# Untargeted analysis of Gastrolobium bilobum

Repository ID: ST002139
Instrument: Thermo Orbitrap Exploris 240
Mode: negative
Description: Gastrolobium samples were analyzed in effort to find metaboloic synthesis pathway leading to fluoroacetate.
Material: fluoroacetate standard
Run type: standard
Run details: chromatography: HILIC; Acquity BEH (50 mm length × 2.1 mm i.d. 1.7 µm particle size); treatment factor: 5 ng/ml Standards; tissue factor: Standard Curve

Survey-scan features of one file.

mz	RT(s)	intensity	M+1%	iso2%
165.9292	142	5.2e4	-	-
556.7764	142	5.2e4	-	-
233.9300	142	3.3e4	-	-
231.9242	142	3.3e4	-	-
346.9783	142	3.0e4	-	-
357.8497	142	1.2e5	-	-
150.9345	142	1.1e5	-	-
392.8374	142	7.7e4	-	-
187.8888	142	5.3e4	-	-
626.7600	142	4.9e4	-	-
162.8934	142	4.1e4	-	-
355.8493	142	4.0e4	-	-
165.9090	142	3.7e4	-	-
351.8675	142	3.7e4	-	-
203.0738	142	2.9e4	-	-
238.8701	142	2.8e4	-	-
344.8509	142	2.5e5	11	23
148.9390	142	2.5e5	-	-
490.7851	142	2.0e5	-	-
209.9190	142	1.9e5	-	-
488.7888	142	1.8e5	-	-
486.7895	142	7.9e4	-	-
332.8266	142	7.9e4	-	-
190.8883	142	7.1e4	-	-
285.9086	142	6.6e4	-	-
334.8229	142	4.1e4	-	-
184.8898	142	4.0e4	-	-
225.8974	142	3.9e4	-	-
275.8798	142	3.4e4	-	-
494.7791	142	2.9e4	-	-
560.7701	142	2.7e4	-	-
102.9335	142	2.1e5	-	-
410.8423	142	1.7e5	-	-
235.9261	142	1.4e5	-	-
130.9397	142	1.1e5	-	-
390.8409	142	9.9e4	-	-
558.7734	142	8.8e4	-	-
492.7817	142	8.6e4	-	-
196.9218	142	8.2e4	-	-
359.8452	142	8.1e4	-	-
330.8299	142	7.9e4	-	-
173.9262	142	6.0e4	-	-
229.9372	142	5.4e4	-	-
188.8877	142	4.5e4	-	-
296.8696	142	4.0e4	-	-
160.8927	142	3.8e4	-	-
239.9030	142	3.4e4	-	-
159.8938	142	3.2e4	-	-
311.1685	142	3.1e4	-	-
189.8890	142	3.0e4	-	-
156.8948	142	2.7e4	-	-
362.8754	142	7.7e4	-	-
211.9145	142	7.2e4	-	-
104.9290	142	7.0e4	-	-
412.8389	142	5.6e4	-	-
150.9164	142	5.2e4	-	-
314.8601	142	3.0e4	-	-
312.8643	142	2.9e4	-	-
161.8941	142	2.6e4	-	-
408.8468	142	1.9e5	-	-
163.9136	142	6.3e4	-	-
328.8303	142	5.0e4	-	-
339.8596	142	4.1e4	-	-
129.9364	142	3.0e4	-	-
378.8121	142	3.0e4	-	-
480.8270	142	3.0e4	-	-
236.8306	142	2.9e4	-	-
163.9288	142	2.6e4	-	-
256.9553	142	2.4e4	-	-
232.9318	142	8.9e4	-	-
478.8296	142	8.2e4	-	-
322.8868	142	4.5e4	-	-
476.8333	143	1.1e5	-	-
234.8721	143	3.1e4	-	-
227.0563	143	5.4e4	-	-
79.0176	143	4.6e4	-	-
271.1665	143	2.5e4	-	-
474.8342	143	9.5e4	-	-
203.0741	143	3.2e4	-	-
546.8174	143	3.1e4	-	-
212.8817	143	2.9e4	-	-
328.9038	143	2.3e5	-	-
100.9038	143	5.4e4	-	-
193.9267	143	5.0e4	-	-
149.9370	143	3.2e4	-	-
261.9139	143	2.8e4	-	-
191.9321	143	2.8e4	-	-
390.8726	143	4.5e4	-	-
96.0203	143	4.3e4	-	-
542.8215	144	5.4e4	-	-
311.1688	144	2.6e4	-	-
396.8912	144	1.3e5	-	-
406.8465	144	9.9e4	-	-
160.0377	144	3.3e4	-	-
68.9959	144	6.4e4	-	-
326.8301	144	3.8e4	-	-
145.0393	144	2.9e4	-	-
100.9051	144	7.3e4	-	-
199.0067	144	2.5e4	-	-
327.9062	144	3.0e4	-	-
174.8649	144	2.9e4	-	-
318.8737	144	3.7e4	-	-
121.0394	144	2.7e4	-	-
464.8787	145	5.4e4	-	-
64.9458	145	3.2e4	-	-
182.9993	145	6.5e4	-	-
126.8810	145	6.4e4	-	-
316.8747	145	4.6e4	-	-
458.8613	145	2.5e4	-	-
68.9960	145	8.3e4	-	-
101.9810	145	3.8e4	-	-
264.9345	145	3.0e4	-	-
227.0593	145	5.6e4	-	-
79.0176	145	3.8e4	-	-
261.9141	145	3.8e4	-	-
410.8648	145	3.7e4	-	-
322.8869	145	3.6e4	-	-
112.0153	145	3.0e4	-	-
329.9016	145	2.7e4	-	-
234.8721	145	2.6e4	-	-
203.0752	145	2.6e4	-	-
168.9894	145	2.9e4	-	-
193.9267	145	5.1e4	-	-
452.9227	146	3.0e4	-	-
248.9605	146	2.4e5	-	-
232.7638	146	1.9e5	-	-
210.8977	146	2.8e4	-	-
316.9480	146	1.3e5	-	-
384.8618	146	4.2e4	-	-
100.9049	146	7.4e4	-	-
384.9354	146	5.8e4	-	-
397.8894	146	4.2e4	-	-
173.9262	146	3.7e4	-	-
120.0316	146	1.9e5	-	-
180.9730	146	1.6e5	-	-
155.8742	146	1.1e5	-	-
145.9418	146	6.1e4	-	-
404.8464	146	7.6e4	-	-
325.9066	146	6.2e4	-	-
349.8668	146	3.5e4	-	-
475.8322	146	2.6e4	-	-
196.8941	146	2.4e4	-	-
446.9058	146	2.3e4	-	-
230.7663	146	1.1e5	-	-
530.8655	146	3.6e4	-	-
164.9570	146	3.4e4	-	-
100.9050	147	7.1e4	-	-
102.9568	147	4.4e4	-	-
337.8620	147	3.0e4	-	-
138.8602	147	1.1e5	-	-
236.7590	147	5.9e4	-	-
411.8813	147	4.4e4	-	-
163.0249	147	4.3e4	-	-
162.8934	147	2.9e4	-	-
179.9028	147	2.7e4	-	-
197.9632	147	2.3e5	-	-
189.9315	147	1.5e5	-	-
182.9777	147	7.4e4	-	-
257.9191	147	7.3e4	-	-
227.0528	147	3.0e4	-	-
68.9957	147	7.2e4	-	-
247.9600	147	7.1e4	-	-
157.8719	147	6.4e4	-	-
227.0572	147	5.4e4	-	-
367.9066	147	4.3e4	-	-
473.8364	147	2.6e4	-	-
462.8783	147	8.0e4	-	-
335.8620	147	4.4e4	-	-
332.9220	147	3.0e4	-	-
119.9470	147	2.8e4	-	-
242.9436	147	1.3e5	-	-
182.9992	147	6.9e4	-	-
388.8738	147	6.6e4	-	-
234.8322	147	4.8e4	-	-
395.8936	147	3.9e4	-	-
310.9310	148	9.1e4	-	-
299.9191	148	6.3e4	-	-
540.8216	148	5.2e4	-	-
393.8939	148	4.6e4	-	-
378.9183	148	6.0e4	-	-
456.8612	148	5.5e4	-	-
385.8444	148	3.8e4	-	-
471.8366	148	3.4e4	-	-
234.7615	148	1.5e5	-	-
320.8864	148	8.7e4	-	-
408.8235	148	7.8e4	-	-
342.8773	148	3.9e4	-	-
472.8337	148	1.3e5	-	-
376.8125	148	4.7e4	-	-
242.8730	148	2.7e4	-	-
271.1665	148	2.6e4	-	-
386.8413	148	1.3e5	-	-
68.9959	148	7.4e4	-	-
100.9049	148	7.3e4	-	-
248.8871	148	4.8e4	-	-
164.9286	148	4.2e4	-	-
190.9240	148	2.5e4	-	-
110.9338	148	3.7e4	-	-
64.9458	148	2.6e4	-	-
362.9407	149	7.8e4	-	-
340.8358	149	4.8e4	-	-
374.8951	149	3.7e4	-	-
308.9053	149	3.6e4	-	-
203.0747	149	2.7e4	-	-
294.9534	149	1.8e5	13	-
93.0206	149	1.4e5	-	-
66.0098	149	1.0e5	-	-
440.8835	149	9.1e4	37	37
161.0455	149	5.7e4	-	-
203.0738	149	3.0e4	-	-
136.9098	149	2.2e5	-	-
243.9562	149	7.2e4	-	-
323.8979	149	4.4e4	-	-
382.9346	149	3.2e4	-	-
508.8708	149	2.5e4	-	-
130.9837	149	1.3e5	-	-
303.9119	149	1.0e5	-	-
386.9395	149	8.2e4	-	-
454.9266	149	5.8e4	-	-
275.8798	149	5.7e4	-	-
188.8876	149	5.4e4	-	-
184.8897	149	4.9e4	-	-
554.8646	149	3.2e4	-	-
334.8634	149	2.5e4	-	-
340.9463	149	1.5e5	32	29
372.8962	149	1.2e5	33	-
288.9365	149	1.0e5	-	-
175.9687	149	9.0e4	-	-
246.9597	149	8.8e4	-	-
408.9336	149	7.9e4	41	44
302.9135	149	6.6e4	-	-
388.9371	149	5.7e4	-	-
450.8392	149	5.6e4	-	-
486.8772	149	5.2e4	-	-
387.9402	149	5.1e4	-	-
178.9043	149	4.2e4	-	-
306.9387	149	4.1e4	-	-
328.8277	149	3.9e4	-	-
292.8847	149	2.5e4	-	-
321.8990	149	1.9e5	22	-
354.8912	149	1.5e5	30	17
326.8300	149	1.2e5	-	-
418.8894	149	1.1e5	44	45
163.9288	149	5.6e4	-	-
156.8949	149	4.2e4	-	-
192.8904	149	3.6e4	-	-
239.9030	149	3.3e4	-	-
344.8629	149	2.4e4	-	-
182.8967	149	2.1e5	-	-
153.8999	149	1.1e5	-	-
225.8973	149	7.1e4	-	-
162.8934	149	5.5e4	-	-
322.9413	149	5.2e4	-	-
155.8970	149	5.0e4	-	-
80.0016	149	4.7e4	-	-
82.0285	149	3.9e4	-	-
311.8692	149	3.9e4	-	-
316.8011	149	3.9e4	-	-
229.8743	149	3.8e4	-	-
335.8910	149	3.7e4	-	-
356.9235	149	3.5e4	-	-
135.0425	149	3.2e4	-	-
246.9878	149	3.1e4	-	-
68.9959	150	7.0e4	-	-
265.8510	150	4.0e4	-	-
325.8622	150	3.3e4	-	-
232.9224	150	1.2e5	-	-
278.9155	150	8.2e4	-	-
216.8770	150	5.2e4	-	-
234.8721	150	4.7e4	-	-
185.8657	150	3.6e4	-	-
118.0159	150	3.6e4	-	-
145.0393	150	3.1e4	-	-
239.8713	150	2.6e4	-	-
164.8361	150	1.0e5	-	-
262.9025	150	9.6e4	-	-
232.9319	150	6.9e4	-	-
240.8708	150	5.8e4	-	-
346.9782	150	4.8e4	-	-
229.9372	150	4.7e4	-	-
238.8702	150	4.7e4	-	-
170.8333	150	4.3e4	-	-
237.8711	150	3.7e4	-	-
315.8333	150	3.4e4	-	-
325.1843	150	3.0e4	-	-
168.8363	150	2.9e4	-	-
197.8522	150	2.9e4	-	-
216.9094	150	1.6e5	-	-
196.8849	150	1.4e5	-	-
159.8868	150	1.2e5	-	-
210.9404	150	8.0e4	-	-
317.8291	150	7.9e4	-	-
164.9350	150	7.5e4	-	-
187.9418	150	6.9e4	-	-
384.8093	150	6.9e4	-	-
218.9652	150	6.8e4	-	-
164.9475	150	6.8e4	-	-
284.8843	150	5.9e4	-	-
314.8642	150	5.4e4	-	-
346.8142	150	5.1e4	-	-
98.9559	150	4.8e4	-	-
159.8938	150	3.7e4	-	-
168.9894	150	2.9e4	-	-
257.8191	150	2.7e4	-	-
310.8654	150	9.4e4	-	-
191.8552	150	7.6e4	-	-
270.8290	150	5.4e4	-	-
342.8152	150	4.5e4	-	-
238.8913	150	3.0e4	-	-
236.8706	150	2.8e4	-	-
172.8303	150	2.7e4	-	-
214.8799	150	1.7e5	-	-
100.9049	150	8.3e4	-	-
161.8845	150	6.5e4	-	-
264.8724	150	1.1e5	-	-
68.9959	150	7.5e4	-	-
378.8526	150	5.9e4	-	-
332.8596	150	4.8e4	-	-
300.9098	150	3.8e4	-	-
141.8681	150	3.0e4	-	-
134.0347	150	2.4e4	-	-
227.0534	151	5.0e4	-	-
164.9286	151	3.3e4	-	-
446.8401	151	3.0e4	-	-
128.8780	151	9.1e4	-	-
227.9671	151	4.2e4	-	-
186.9294	151	4.2e4	-	-
224.9088	151	1.4e5	-	-
354.8913	151	1.0e5	-	-
190.8884	151	7.1e4	-	-
248.9000	151	3.2e4	-	-
228.9636	151	3.7e4	-	-
186.8880	151	3.1e4	-	-
378.8098	151	2.4e4	-	-
289.9491	151	3.8e4	-	-
182.9775	151	7.4e4	-	-
410.8026	151	3.3e4	-	-
227.0600	151	4.8e4	-	-
210.8978	151	3.6e4	-	-
299.9192	151	2.6e4	-	-
294.9535	152	7.7e4	-	-
205.9233	152	4.0e4	-	-
324.8344	152	2.7e4	-	-
355.8928	152	2.3e4	-	-
294.8799	152	1.2e5	19	52
195.8945	152	4.8e4	-	-
102.9021	152	4.2e4	-	-
326.8420	152	3.7e4	-	-
161.0456	152	3.4e4	-	-
349.8671	152	3.3e4	-	-
321.8991	152	1.0e5	-	-
146.9617	152	3.3e4	-	-
64.9458	152	3.2e4	-	-
191.9282	152	2.7e4	-	-
190.9241	152	2.5e4	-	-
182.9993	152	7.3e4	-	-
356.9239	152	7.2e4	-	-
68.9959	152	6.5e4	-	-
175.9595	152	3.2e4	-	-
190.8425	152	2.9e4	-	-
110.9338	152	3.9e4	-	-
388.8412	152	2.7e4	-	-
226.9181	152	2.5e4	-	-
96.9696	152	4.7e4	-	-
189.8890	152	4.0e4	-	-
243.9562	152	3.3e4	-	-
256.9206	152	3.3e4	-	-
440.8875	152	8.1e4	-	-
126.9050	152	5.1e4	-	-
248.9604	152	4.6e4	-	-
155.8970	153	4.3e4	-	-
160.0377	153	4.2e4	-	-
232.9320	153	4.1e4	-	-
344.9791	153	3.2e4	-	-
239.9031	153	3.0e4	-	-
278.9095	153	2.3e4	-	-
404.8462	153	9.1e4	-	-
135.0425	153	4.3e4	-	-
362.9409	153	3.9e4	-	-
248.8870	153	7.5e4	-	-
476.7758	153	5.7e4	-	-
384.8459	153	4.0e4	-	-
178.8151	153	2.8e4	-	-
326.9035	153	1.8e5	-	-
163.9288	153	1.1e5	-	-
394.8907	153	1.0e5	-	-
408.8230	153	5.8e4	-	-
482.7889	153	5.0e4	-	-
191.8551	153	3.2e4	-	-
199.0069	153	2.4e4	-	-
197.9631	153	1.4e5	-	-
472.8336	153	1.1e5	-	-
129.9758	153	1.0e5	-	-
134.0347	153	3.6e4	-	-
540.8213	153	2.7e4	-	-
68.9959	154	7.1e4	-	-
275.9061	154	5.5e4	-	-
121.0394	154	4.4e4	-	-
387.8422	154	4.0e4	-	-
226.8011	154	3.7e4	-	-
